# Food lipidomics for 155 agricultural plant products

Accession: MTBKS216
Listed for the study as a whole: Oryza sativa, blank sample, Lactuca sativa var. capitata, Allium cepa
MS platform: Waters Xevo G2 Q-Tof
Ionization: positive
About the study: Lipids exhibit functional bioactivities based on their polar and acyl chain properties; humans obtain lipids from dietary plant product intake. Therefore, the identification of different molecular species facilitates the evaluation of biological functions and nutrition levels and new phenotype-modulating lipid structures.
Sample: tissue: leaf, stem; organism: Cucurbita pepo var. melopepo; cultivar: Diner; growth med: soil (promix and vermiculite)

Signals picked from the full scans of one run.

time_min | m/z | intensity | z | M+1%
7.62 | 716.517 | 4.9e2 | - | -
7.62 | 656.621 | 4.8e2 | - | -
7.62 | 625.419 | 4.6e2 | - | -
7.62 | 928.798 | 3.2e2 | - | -
7.62 | 823.732 | 3.0e2 | - | -
7.64 | 764.633 | 1.4e3 | 1 | 41
7.64 | 792.710 | 1.3e3 | - | -
7.64 | 814.602 | 7.6e2 | - | -
7.64 | 689.478 | 7.1e2 | - | -
7.64 | 870.617 | 6.6e2 | - | -
7.64 | 706.704 | 3.8e2 | - | -
7.64 | 891.044 | 3.7e2 | - | -
7.64 | 415.432 | 3.2e2 | - | -
7.66 | 811.575 | 1.1e3 | - | -
7.66 | 793.708 | 1.1e3 | - | -
7.66 | 747.613 | 6.7e2 | - | -
7.66 | 204.183 | 3.7e2 | - | -
7.66 | 163.149 | 3.5e2 | - | -
7.66 | 1543.215 | 3.3e2 | - | -
7.66 | 907.527 | 3.1e2 | - | -
7.66 | 118.086 | 3.1e2 | - | -
7.68 | 704.698 | 1.3e3 | - | -
7.68 | 943.839 | 6.1e2 | - | -
7.68 | 129.100 | 3.9e2 | - | -
7.71 | 781.717 | 1.3e3 | - | -
7.73 | 856.730 | 9.2e2 | - | -
7.73 | 689.495 | 7.6e2 | - | -
7.73 | 714.495 | 6.8e2 | - | -
7.73 | 129.103 | 3.8e2 | - | -
7.75 | 391.282 | 1.4e3 | - | -
7.75 | 561.565 | 7.4e2 | - | -
7.75 | 758.551 | 6.3e2 | - | -
7.75 | 338.338 | 4.0e2 | - | -
7.76 | 1213.967 | 5.7e2 | - | -
7.78 | 863.701 | 5.3e2 | - | -
7.78 | 931.816 | 3.4e2 | - | -
7.79 | 690.518 | 9.1e2 | - | -
7.79 | 882.737 | 9.0e2 | - | -
7.79 | 922.756 | 9.0e2 | - | -
7.79 | 894.546 | 7.3e2 | - | -
7.79 | 784.594 | 3.7e2 | - | -
7.81 | 780.663 | 1.4e3 | - | -
7.81 | 341.320 | 8.7e2 | - | -
7.81 | 573.492 | 7.8e2 | - | -
7.81 | 714.514 | 6.3e2 | - | -
7.81 | 353.248 | 5.9e2 | - | -
7.81 | 625.501 | 3.8e2 | - | -
7.84 | 644.596 | 1.5e3 | - | -
7.84 | 806.732 | 1.4e3 | - | -
7.84 | 943.819 | 1.2e3 | - | -
7.84 | 391.289 | 1.1e3 | - | -
7.84 | 773.603 | 1.0e3 | - | -
7.84 | 217.192 | 7.9e2 | - | -
7.84 | 712.493 | 7.1e2 | - | -
7.84 | 395.295 | 6.4e2 | - | -
7.84 | 883.756 | 5.8e2 | - | -
7.84 | 845.725 | 5.4e2 | - | -
7.84 | 531.418 | 4.6e2 | - | -
7.84 | 1037.850 | 4.5e2 | - | -
7.84 | 757.535 | 4.0e2 | - | -
7.84 | 489.370 | 3.7e2 | - | -
7.84 | 285.258 | 3.4e2 | - | -
7.84 | 890.048 | 3.2e2 | - | -
7.87 | 259.244 | 3.3e2 | - | -
7.89 | 1036.872 | 9.5e2 | - | -
7.91 | 914.780 | 5.1e2 | - | -
7.93 | 873.794 | 6.2e2 | - | -
7.93 | 147.928 | 5.9e2 | - | -
7.93 | 986.845 | 5.0e2 | - | -
7.93 | 927.798 | 3.7e2 | - | -
7.95 | 938.811 | 8.7e2 | - | -
7.95 | 835.755 | 6.8e2 | - | -
7.95 | 129.103 | 4.1e2 | - | -
7.95 | 893.512 | 3.6e2 | - | -
7.95 | 705.657 | 3.2e2 | - | -
7.97 | 945.826 | 1.4e3 | - | -
7.97 | 832.738 | 1.1e3 | - | -
7.97 | 899.779 | 7.9e2 | - | -
7.97 | 894.545 | 7.4e2 | - | -
7.97 | 893.553 | 6.2e2 | - | -
7.97 | 778.548 | 5.0e2 | - | -
7.99 | 149.930 | 8.1e2 | - | -
7.99 | 1037.884 | 5.3e2 | - | -
7.99 | 171.150 | 3.9e2 | - | -
8.01 | 188.958 | 7.8e2 | - | -
8.01 | 858.752 | 7.1e2 | - | -
8.01 | 829.699 | 3.3e2 | - | -
8.01 | 535.427 | 6.2e2 | - | -
8.01 | 894.557 | 4.9e2 | - | -
8.01 | 1131.311 | 3.6e2 | - | -
8.02 | 796.740 | 8.2e2 | - | -
8.02 | 410.380 | 6.0e2 | 1 | 25
8.02 | 824.756 | 5.3e2 | - | -
8.03 | 170.123 | 8.5e2 | - | -
8.03 | 1129.316 | 7.8e2 | - | -
8.03 | 942.675 | 9.5e2 | - | -
8.03 | 893.535 | 9.4e2 | - | -
8.03 | 861.770 | 8.8e2 | 1 | 34
8.03 | 756.564 | 8.7e2 | - | -
8.03 | 966.809 | 8.5e2 | - | -
8.03 | 754.726 | 7.2e2 | - | -
8.03 | 699.640 | 6.9e2 | - | -
8.03 | 714.510 | 6.1e2 | - | -
8.03 | 780.551 | 4.2e2 | - | -
8.03 | 755.719 | 4.0e2 | - | -
8.04 | 410.389 | 9.8e2 | - | -
8.04 | 823.749 | 7.6e2 | - | -
8.04 | 859.746 | 3.8e2 | - | -
8.04 | 817.750 | 3.7e2 | - | -
8.04 | 642.579 | 3.0e2 | - | -
8.05 | 705.648 | 4.5e2 | - | -
8.05 | 1130.310 | 4.2e2 | - | -
8.05 | 711.481 | 3.5e2 | - | -
8.05 | 697.651 | 3.0e2 | - | -
8.05 | 641.587 | 9.2e2 | - | -
8.05 | 944.658 | 7.0e2 | 1 | 47
8.05 | 723.675 | 5.0e2 | - | -
8.05 | 755.730 | 3.8e2 | - | -
8.05 | 259.239 | 3.6e2 | - | -
8.05 | 279.159 | 3.6e2 | - | -
8.06 | 822.755 | 7.6e2 | - | -
8.06 | 895.555 | 5.6e2 | - | -
8.06 | 392.287 | 7.6e2 | - | -
8.06 | 1130.330 | 4.1e2 | - | -
8.06 | 691.494 | 3.5e2 | - | -
8.06 | 810.752 | 3.4e2 | - | -
8.06 | 780.540 | 3.2e2 | - | -
8.07 | 338.338 | 3.9e2 | - | -
8.08 | 693.447 | 3.9e2 | - | -
8.08 | 855.813 | 3.6e2 | - | -
8.08 | 941.647 | 7.3e2 | - | -
8.08 | 767.660 | 6.1e2 | - | -
8.08 | 925.823 | 4.1e2 | - | -
8.08 | 896.554 | 3.5e2 | - | -
8.09 | 170.128 | 1.1e3 | - | -
8.09 | 1241.999 | 1.0e3 | - | -
8.09 | 690.501 | 1.0e3 | - | -
8.09 | 784.726 | 6.9e2 | - | -
8.09 | 824.759 | 5.3e2 | - | -
8.09 | 177.161 | 3.4e2 | - | -
8.09 | 717.448 | 3.2e2 | - | -
8.09 | 937.805 | 1.2e3 | - | -
8.09 | 894.552 | 9.3e2 | - | -
8.09 | 847.763 | 8.2e2 | - | -
8.09 | 190.951 | 5.8e2 | - | -
8.09 | 873.586 | 5.3e2 | - | -
8.09 | 939.806 | 4.6e2 | - | -
8.09 | 700.642 | 4.6e2 | - | -
8.09 | 167.033 | 4.5e2 | - | -
8.10 | 149.931 | 1.3e3 | - | -
8.10 | 709.665 | 5.1e2 | - | -
8.10 | 1037.877 | 5.0e2 | - | -
8.10 | 861.752 | 4.7e2 | - | -
8.10 | 171.148 | 4.6e2 | - | -
8.10 | 862.771 | 4.2e2 | - | -
8.10 | 924.820 | 3.8e2 | - | -
8.10 | 942.677 | 4.0e2 | - | -
8.10 | 171.152 | 3.7e2 | - | -
8.10 | 796.748 | 8.2e2 | - | -
8.10 | 757.566 | 6.5e2 | - | -
8.10 | 778.531 | 6.3e2 | - | -
8.10 | 773.697 | 6.1e2 | - | -
8.10 | 943.654 | 5.9e2 | - | -
8.10 | 784.566 | 4.6e2 | - | -
8.10 | 680.689 | 4.4e2 | - | -
8.10 | 663.651 | 3.1e2 | - | -
8.11 | 704.629 | 9.6e2 | - | -
8.11 | 771.517 | 8.9e2 | - | -
8.11 | 1240.984 | 8.2e2 | - | -
8.11 | 970.818 | 5.3e2 | - | -
8.11 | 1068.316 | 3.0e2 | - | -
8.11 | 893.547 | 1.2e3 | - | -
8.11 | 894.538 | 7.8e2 | - | -
8.11 | 850.775 | 7.7e2 | - | -
8.11 | 884.773 | 5.8e2 | 1 | 86
8.11 | 1069.356 | 5.7e2 | 1 | 88
8.11 | 892.545 | 3.9e2 | - | -
8.11 | 714.504 | 3.8e2 | - | -
8.11 | 575.512 | 3.6e2 | - | -
8.12 | 794.714 | 6.0e2 | 1 | 75
8.12 | 780.558 | 5.8e2 | - | -
8.12 | 884.789 | 5.7e2 | - | -
8.12 | 167.038 | 4.8e2 | - | -
8.12 | 971.836 | 3.8e2 | - | -
8.12 | 691.506 | 3.4e2 | - | -
8.12 | 207.160 | 3.1e2 | - | -
8.12 | 1066.963 | 3.1e2 | - | -
8.12 | 823.737 | 7.5e2 | - | -
8.12 | 767.666 | 5.5e2 | - | -
8.12 | 685.645 | 5.3e2 | - | -
8.12 | 798.744 | 3.7e2 | - | -
8.12 | 837.779 | 3.6e2 | - | -
8.13 | 938.823 | 6.6e2 | - | -
8.13 | 671.459 | 6.3e2 | - | -
8.13 | 704.645 | 5.7e2 | - | -
8.13 | 970.879 | 5.4e2 | - | -
8.13 | 129.100 | 4.0e2 | - | -
8.13 | 966.839 | 3.6e2 | - | -
8.13 | 963.811 | 3.2e2 | - | -
8.13 | 338.337 | 3.0e2 | - | -
8.13 | 773.522 | 1.4e3 | 1 | 34
8.13 | 772.698 | 1.1e3 | - | -
8.13 | 970.847 | 8.6e2 | - | -
8.13 | 889.543 | 4.6e2 | - | -
8.13 | 665.621 | 4.1e2 | - | -
8.13 | 917.804 | 4.0e2 | - | -
8.13 | 713.495 | 3.9e2 | - | -
8.13 | 925.796 | 3.2e2 | - | -
8.14 | 190.957 | 1.2e3 | - | -
8.14 | 756.556 | 1.1e3 | 1 | 47
8.14 | 705.632 | 6.1e2 | - | -
8.14 | 779.546 | 3.5e2 | - | -
8.15 | 756.547 | 1.3e3 | 1 | 43
8.15 | 392.292 | 5.6e2 | - | -
8.15 | 963.847 | 4.2e2 | - | -
8.15 | 822.734 | 4.0e2 | - | -
8.15 | 782.569 | 3.9e2 | - | -
8.15 | 149.027 | 3.8e2 | - | -
8.15 | 575.498 | 3.3e2 | - | -
8.15 | 860.770 | 4.1e2 | - | -
8.15 | 1022.898 | 4.0e2 | - | -
8.15 | 784.582 | 3.6e2 | - | -
8.15 | 895.543 | 3.6e2 | - | -
8.16 | 851.711 | 1.5e3 | 1 | 45
8.16 | 821.765 | 7.0e2 | - | -
8.16 | 851.781 | 3.7e2 | - | -
8.16 | 695.454 | 3.7e2 | - | -
8.16 | 958.856 | 3.5e2 | - | -
8.16 | 167.033 | 3.2e2 | - | -
8.17 | 709.656 | 7.4e2 | 1 | 73
8.17 | 852.704 | 7.2e2 | - | -
8.17 | 867.680 | 6.5e2 | - | -
8.17 | 685.655 | 5.0e2 | - | -
8.18 | 710.479 | 6.4e2 | - | -
8.18 | 766.658 | 5.8e2 | - | -
8.18 | 958.839 | 4.3e2 | - | -
8.18 | 792.549 | 3.2e2 | - | -
8.20 | 757.566 | 7.9e2 | - | -
8.20 | 690.503 | 7.0e2 | - | -
8.20 | 877.713 | 4.8e2 | - | -
8.20 | 886.786 | 3.7e2 | - | -
8.20 | 902.801 | 3.7e2 | - | -
8.20 | 867.650 | 3.6e2 | - | -
8.20 | 392.276 | 3.4e2 | - | -
8.21 | 877.738 | 9.7e2 | - | -
8.21 | 915.826 | 7.1e2 | - | -
8.21 | 688.616 | 4.5e2 | - | -
8.21 | 688.582 | 4.2e2 | - | -
8.23 | 190.954 | 1.3e3 | - | -
8.23 | 688.597 | 9.5e2 | - | -
8.23 | 878.721 | 6.5e2 | - | -
8.23 | 989.857 | 3.2e2 | - | -
8.23 | 837.778 | 4.7e2 | - | -
8.24 | 766.645 | 3.5e2 | - | -
8.25 | 894.540 | 7.0e2 | - | -
8.25 | 836.769 | 4.9e2 | - | -
8.25 | 876.778 | 3.1e2 | - | -
8.26 | 780.556 | 5.4e2 | - | -
8.27 | 757.550 | 4.5e2 | - | -
8.27 | 755.741 | 3.8e2 | - | -
8.27 | 879.656 | 6.2e2 | - | -
8.27 | 941.809 | 4.8e2 | 1 | 37
8.28 | 939.813 | 1.2e3 | - | -
8.28 | 689.492 | 6.6e2 | - | -
8.28 | 392.283 | 4.2e2 | - | -
8.28 | 760.571 | 4.0e2 | - | -
8.28 | 715.516 | 3.0e2 | - | -
8.28 | 881.655 | 5.0e2 | - | -
8.28 | 901.785 | 4.6e2 | - | -
8.28 | 914.788 | 4.3e2 | - | -
8.28 | 837.756 | 1.0e3 | - | -
8.28 | 850.780 | 8.2e2 | - | -
8.28 | 129.100 | 4.8e2 | - | -
8.29 | 903.740 | 6.8e2 | 1 | 72
8.29 | 992.877 | 6.0e2 | - | -
8.29 | 971.845 | 4.3e2 | - | -
8.29 | 671.460 | 3.4e2 | - | -
8.29 | 892.504 | 3.2e2 | - | -
8.30 | 993.849 | 1.4e3 | - | -
8.30 | 839.774 | 6.9e2 | - | -
8.30 | 838.773 | 6.7e2 | - | -
8.30 | 716.521 | 4.0e2 | - | -
8.30 | 940.847 | 3.6e2 | - | -
8.30 | 713.490 | 3.1e2 | - | -
8.30 | 690.507 | 8.0e2 | - | -
8.30 | 778.531 | 6.3e2 | - | -
8.30 | 702.608 | 3.9e2 | - | -
8.30 | 882.651 | 3.9e2 | - | -
8.30 | 801.692 | 3.6e2 | - | -
8.31 | 655.599 | 9.0e2 | - | -
8.31 | 893.527 | 7.3e2 | - | -
8.31 | 655.610 | 5.2e2 | - | -
8.31 | 392.291 | 4.9e2 | - | -
8.31 | 714.517 | 3.3e2 | - | -
8.31 | 207.157 | 3.1e2 | - | -
8.32 | 688.594 | 5.1e2 | - | -
8.32 | 863.791 | 3.4e2 | - | -
8.32 | 714.670 | 4.7e2 | - | -
8.32 | 836.780 | 4.1e2 | - | -
8.33 | 810.753 | 6.1e2 | - | -
8.33 | 900.779 | 1.0e3 | - | -
8.33 | 756.546 | 8.2e2 | - | -
8.33 | 778.543 | 6.6e2 | - | -
8.33 | 757.562 | 6.4e2 | - | -
8.33 | 689.600 | 5.0e2 | - | -
8.33 | 698.651 | 4.9e2 | - | -
8.33 | 410.383 | 3.9e2 | - | -
8.34 | 893.542 | 9.4e2 | - | -
8.34 | 711.462 | 5.2e2 | - | -
8.34 | 656.605 | 3.8e2 | - | -
8.34 | 190.959 | 1.0e3 | - | -
8.34 | 688.602 | 6.6e2 | - | -
8.34 | 671.478 | 4.8e2 | - | -
8.34 | 779.532 | 3.6e2 | - | -
8.34 | 953.852 | 3.2e2 | - | -
8.34 | 671.586 | 3.2e2 | - | -
8.34 | 699.650 | 4.6e2 | 1 | 51
8.34 | 714.491 | 4.3e2 | - | -
8.34 | 1035.886 | 3.6e2 | - | -
8.35 | 903.722 | 4.4e2 | - | -
8.35 | 913.809 | 3.1e2 | - | -
8.35 | 688.494 | 1.2e3 | - | -
8.35 | 698.640 | 6.1e2 | - | -
8.35 | 952.886 | 4.8e2 | - | -
8.35 | 573.488 | 4.6e2 | - | -
8.35 | 207.159 | 3.3e2 | - | -
8.35 | 695.446 | 3.2e2 | - | -
8.35 | 849.785 | 3.2e2 | - | -
8.36 | 810.763 | 8.9e2 | - | -
8.36 | 713.657 | 5.8e2 | - | -
8.36 | 894.550 | 4.7e2 | - | -
8.36 | 767.643 | 4.0e2 | - | -
8.36 | 171.151 | 3.2e2 | - | -
8.36 | 676.612 | 3.1e2 | - | -
8.36 | 924.812 | 7.9e2 | - | -
8.36 | 575.504 | 6.9e2 | - | -
8.36 | 895.540 | 4.5e2 | - | -
8.37 | 862.761 | 4.4e2 | - | -
8.37 | 864.782 | 1.0e3 | - | -
8.37 | 762.700 | 7.8e2 | - | -
8.37 | 149.026 | 6.8e2 | - | -
8.37 | 972.865 | 5.6e2 | - | -
8.37 | 705.637 | 3.8e2 | - | -
8.37 | 677.614 | 3.5e2 | - | -
8.37 | 952.851 | 6.8e2 | 1 | 39
8.37 | 1035.904 | 5.8e2 | - | -
8.37 | 997.861 | 5.6e2 | - | -
8.37 | 750.616 | 5.6e2 | - | -
8.37 | 1035.861 | 5.0e2 | - | -
8.38 | 762.713 | 1.0e3 | 1 | 61
8.38 | 873.578 | 4.9e2 | - | -
8.38 | 872.752 | 4.6e2 | - | -
8.38 | 976.851 | 4.5e2 | - | -
8.38 | 851.779 | 3.7e2 | - | -
8.38 | 338.345 | 3.6e2 | - | -
8.38 | 688.490 | 1.4e3 | - | -
8.38 | 860.751 | 1.1e3 | - | -
8.38 | 1120.921 | 9.2e2 | - | -
8.38 | 893.531 | 8.5e2 | - | -
8.38 | 894.573 | 7.0e2 | - | -
8.38 | 710.480 | 6.8e2 | - | -
8.38 | 171.149 | 4.1e2 | - | -
8.38 | 926.834 | 3.2e2 | - | -
8.39 | 749.620 | 1.2e3 | - | -
8.39 | 861.766 | 9.1e2 | - | -
8.39 | 538.456 | 4.5e2 | - | -
8.39 | 1008.867 | 3.2e2 | - | -
8.39 | 973.867 | 8.7e2 | - | -
8.39 | 852.782 | 5.2e2 | - | -
8.39 | 825.772 | 3.7e2 | - | -
8.39 | 993.868 | 3.6e2 | - | -
8.39 | 392.288 | 3.6e2 | - | -
8.39 | 1086.715 | 3.5e2 | - | -
8.39 | 828.694 | 3.4e2 | - | -
8.40 | 676.621 | 7.3e2 | - | -
8.40 | 710.459 | 6.7e2 | - | -
8.40 | 545.508 | 4.2e2 | - | -
8.40 | 812.742 | 3.5e2 | - | -
8.40 | 758.556 | 3.5e2 | - | -
8.40 | 1085.744 | 3.3e2 | - | -
8.40 | 637.580 | 3.2e2 | - | -
8.40 | 1035.885 | 1.5e3 | 1 | 85
8.40 | 860.768 | 1.4e3 | 1 | 57
8.40 | 756.551 | 1.0e3 | - | -
8.40 | 750.627 | 7.1e2 | - | -
8.40 | 977.811 | 5.9e2 | 1 | 49
8.40 | 395.368 | 3.6e2 | - | -
8.40 | 812.775 | 3.3e2 | - | -
8.40 | 864.818 | 3.3e2 | - | -
8.40 | 750.755 | 3.3e2 | - | -
8.41 | 690.516 | 7.3e2 | - | -
8.41 | 827.707 | 5.8e2 | - | -
8.41 | 690.615 | 4.4e2 | - | -
8.41 | 1037.911 | 4.4e2 | - | -
8.41 | 677.598 | 3.8e2 | - | -
8.41 | 535.430 | 3.1e2 | - | -
8.41 | 824.770 | 1.5e3 | - | -
8.41 | 834.751 | 5.3e2 | - | -
8.41 | 876.799 | 5.2e2 | - | -
8.41 | 763.730 | 4.5e2 | - | -
